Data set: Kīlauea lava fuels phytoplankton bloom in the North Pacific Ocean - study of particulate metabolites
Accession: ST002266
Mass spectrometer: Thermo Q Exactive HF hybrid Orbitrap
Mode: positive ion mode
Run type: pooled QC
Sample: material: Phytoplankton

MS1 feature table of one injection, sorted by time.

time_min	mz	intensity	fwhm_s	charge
12.91	108.5250	6.3e4	2	-
12.91	143.9809	6.1e4	4	-
12.91	200.9913	5.6e4	4	-
12.91	186.9300	5.1e4	5	-
12.91	221.9938	5.0e4	5	-
12.91	152.0389	4.8e4	5	-
12.91	181.9777	4.6e4	3	-
12.91	96.9614	4.4e4	2	-
12.91	222.0162	4.4e4	4	-
12.91	115.0590	4.3e4	8	-
12.91	264.9646	4.1e4	6	-
12.92	303.8836	5.6e5	4	-
12.92	153.9933	4.9e5	3	-
12.92	170.4692	4.8e5	4	-
12.92	137.9875	4.7e5	4	-
12.92	158.9860	4.4e5	3	-
12.92	165.9828	3.4e5	4	-
12.92	217.9793	3.3e5	4	-
12.92	171.9929	3.2e5	5	-
12.92	128.9508	3.0e5	4	-
12.92	194.0214	2.7e5	4	-
12.92	190.9826	2.6e5	4	-
12.92	212.9859	2.5e5	4	-
12.92	227.9827	2.2e5	5	-
12.92	340.9158	2.1e5	4	-
12.92	178.9907	1.9e5	5	-
12.92	531.8441	1.8e5	4	1
12.92	158.9613	1.6e5	5	-
12.92	325.8803	1.5e5	24	-
12.92	323.8833	1.5e5	157	-
12.92	490.8172	1.4e5	3	-
12.92	192.0222	1.4e5	4	-
12.92	508.8278	1.3e5	4	-
12.92	150.9958	1.3e5	4	-
12.92	131.9297	1.3e5	3	-
12.92	168.4837	1.2e5	3	-
12.92	195.0199	1.2e5	4	-
12.92	129.5356	1.2e5	3	-
12.92	187.9616	1.1e5	3	-
12.92	209.0130	1.1e5	4	-
